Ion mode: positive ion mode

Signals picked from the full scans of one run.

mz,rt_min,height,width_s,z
751.544,17.39,1.1e1,4,-
476.438,17.39,9.1e0,6,-
666.659,17.40,3.4e1,6,-
647.632,17.40,2.7e1,4,-
129.992,17.40,2.7e1,19,-
215.128,17.40,2.3e1,4,-
701.650,17.40,1.7e1,4,-
545.461,17.40,1.7e1,4,-
480.459,17.40,1.5e1,4,-
621.613,17.41,3.9e1,18,-
146.987,17.41,3.8e1,7,-
659.638,17.41,2.8e1,6,-
413.271,17.41,2.7e1,4,-
494.462,17.41,1.6e1,3,-
532.483,17.42,2.4e1,4,-
542.560,17.42,2.2e1,4,-
524.510,17.43,3.7e1,5,-
510.508,17.43,2.9e1,4,-
733.693,17.43,9.4e0,4,-
678.693,17.44,3.9e1,3,-
339.355,17.44,3.1e1,3,-
696.667,17.44,2.7e1,3,-
129.988,17.44,1.7e1,4,-
740.704,17.44,1.6e1,3,-
674.642,17.45,4.3e1,3,-
672.640,17.45,3.4e1,6,-
561.505,17.45,3.3e1,9,-
600.544,17.45,3.0e1,10,-
539.545,17.45,2.5e1,4,-
631.598,17.45,2.4e1,4,-
664.451,17.45,6.8e0,4,-
182.197,17.45,4.6e1,4,-
676.683,17.45,4.4e1,3,-
589.552,17.45,3.1e1,9,-
630.581,17.45,3.1e1,4,-
573.521,17.45,2.9e1,5,-
653.666,17.45,2.0e1,7,-
583.489,17.45,1.2e1,4,-
265.969,17.46,3.6e1,8,-
602.559,17.46,3.6e1,11,-
651.671,17.46,2.4e1,4,-
670.636,17.46,2.4e1,5,-
438.416,17.46,1.0e1,5,-
273.178,17.47,4.6e1,4,-
229.143,17.47,1.5e1,6,-
776.790,17.47,1.1e1,4,-
569.579,17.48,2.6e1,4,-
555.565,17.48,2.2e1,8,-
613.563,17.48,1.7e1,4,-
486.497,17.48,1.2e1,4,-
407.340,17.48,9.1e0,4,-
591.574,17.49,3.0e1,4,-
559.497,17.49,2.8e1,4,-
673.606,17.49,2.3e1,6,-
102.093,17.49,2.0e1,18,-
507.461,17.49,1.8e1,4,-
742.707,17.49,1.4e1,4,-
555.458,17.49,1.2e1,5,-
581.574,17.50,3.7e1,6,-
575.527,17.50,3.0e1,6,-
587.534,17.50,2.7e1,4,-
520.484,17.50,2.3e1,3,-
671.639,17.50,1.5e1,4,-
478.432,17.50,1.5e1,5,-
762.741,17.50,1.3e1,3,-
624.640,17.50,4.4e1,7,-
637.646,17.50,3.4e1,7,-
702.687,17.50,3.4e1,6,-
553.550,17.50,3.3e1,7,-
688.667,17.50,2.9e1,3,-
546.495,17.50,2.8e1,6,-
599.509,17.50,2.4e1,3,-
494.472,17.50,2.0e1,7,-
147.939,17.50,1.2e1,5,-
526.534,17.51,3.5e1,7,-
627.567,17.51,2.6e1,7,-
640.579,17.51,2.5e1,4,-
557.465,17.51,2.5e1,3,-
668.626,17.51,2.5e1,5,-
573.514,17.51,2.4e1,4,-
443.338,17.51,2.4e1,3,-
158.967,17.51,2.2e1,6,-
611.638,17.51,2.1e1,4,-
304.977,17.51,1.3e1,4,-
505.443,17.51,1.3e1,5,-
660.639,17.52,4.0e1,3,-
684.638,17.52,2.5e1,4,-
105.956,17.52,9.1e0,4,-
550.532,17.53,4.1e1,2,-
603.554,17.53,2.8e1,4,-
615.540,17.53,1.9e1,4,-
331.210,17.53,1.8e1,4,-
486.517,17.53,1.2e1,3,-
536.523,17.54,4.3e1,7,-
664.678,17.54,4.3e1,5,-
600.562,17.54,3.2e1,3,-
558.493,17.54,2.4e1,7,-
565.550,17.55,3.6e1,16,-
588.544,17.55,3.6e1,6,-
714.691,17.55,2.6e1,7,-
555.573,17.55,1.8e1,3,-
540.544,17.56,4.4e1,5,-
560.514,17.56,3.5e1,7,-
551.532,17.56,3.3e1,10,-
512.523,17.56,2.7e1,13,-
698.651,17.56,2.6e1,6,-
182.194,17.56,4.1e1,12,-
630.589,17.56,3.5e1,4,-
563.532,17.56,3.4e1,11,-
589.546,17.56,2.8e1,6,-
537.518,17.56,2.5e1,7,-
688.680,17.56,2.4e1,5,-
512.513,17.56,2.3e1,10,-
523.502,17.56,2.3e1,11,-
679.717,17.56,1.5e1,4,-
273.176,17.57,4.2e1,9,-
112.113,17.57,1.2e1,4,-
301.165,17.57,1.1e1,5,-
581.584,17.58,3.0e1,7,-
559.492,17.58,2.4e1,3,-
654.607,17.58,2.1e1,5,-
576.547,17.59,4.1e1,4,-
619.603,17.59,2.6e1,6,-
503.431,17.59,1.2e1,4,-
273.169,17.60,4.4e1,8,-
616.574,17.60,3.7e1,4,-
645.619,17.60,2.1e1,5,-
229.145,17.60,1.6e1,8,-
259.155,17.60,1.0e1,5,-
105.961,17.61,4.2e1,6,-
565.542,17.61,2.5e1,4,-
229.139,17.61,1.5e1,4,-
129.989,17.62,2.9e1,3,-
537.917,17.63,2.7e1,6,-
535.502,17.63,2.5e1,7,-
553.536,17.63,2.3e1,4,-
571.483,17.63,1.9e1,5,-
870.789,17.63,1.8e1,3,-
496.492,17.64,1.6e1,4,-
602.550,17.65,3.7e1,6,-
508.478,17.65,2.6e1,4,-
530.850,17.65,2.3e1,6,-
1210.726,17.65,8.1e0,5,-
838.834,17.66,3.3e1,4,-
802.789,17.66,3.1e1,6,-
102.128,17.66,2.9e1,6,-
673.894,17.66,2.2e1,4,-
1110.811,17.66,1.3e1,4,-
504.451,17.66,1.0e1,5,-
1178.802,17.66,9.1e0,4,-
227.953,17.66,9.1e0,5,-
633.607,17.67,3.9e1,9,-
603.564,17.67,3.2e1,10,-
520.491,17.67,2.7e1,6,-
560.526,17.67,2.4e1,6,-
601.538,17.67,2.3e1,6,-
698.758,17.67,1.3e1,5,-
530.461,17.67,1.2e1,5,-
624.640,17.67,4.5e1,5,-
838.844,17.67,3.6e1,8,-
672.632,17.67,3.6e1,14,-
692.691,17.67,3.3e1,4,-
649.633,17.67,2.5e1,3,-
546.504,17.67,2.4e1,6,-
524.523,17.68,4.1e1,11,-
579.567,17.68,3.6e1,7,-
593.580,17.68,3.5e1,11,-
561.504,17.68,3.0e1,5,-
974.812,17.68,2.9e1,5,-
589.537,17.68,2.9e1,5,-
611.625,17.68,2.4e1,4,-
469.930,17.69,4.2e1,9,-
548.504,17.69,3.9e1,5,-
601.552,17.69,3.3e1,4,-
645.600,17.69,3.0e1,5,-
533.480,17.69,2.5e1,12,-
613.532,17.69,2.5e1,4,-
525.513,17.69,2.4e1,5,-
1042.777,17.69,1.9e1,5,-
809.853,17.69,1.9e1,4,-
509.475,17.69,1.9e1,5,-
484.483,17.69,1.7e1,8,-
492.466,17.69,1.5e1,7,-
536.524,17.70,3.6e1,5,-
628.577,17.70,2.9e1,6,-
534.500,17.70,2.6e1,8,-
541.552,17.70,2.4e1,7,-
659.629,17.70,2.2e1,11,-
653.662,17.70,2.2e1,4,-
602.568,17.71,3.5e1,16,-
651.657,17.71,3.5e1,4,-
684.620,17.71,3.0e1,5,-
573.506,17.71,2.9e1,8,-
668.637,17.71,2.3e1,5,-
482.461,17.71,2.0e1,6,-
145.991,17.71,2.0e1,2,-
229.148,17.71,1.9e1,4,-
562.533,17.72,4.5e1,6,-
670.624,17.72,2.9e1,4,-
491.430,17.72,1.2e1,4,-
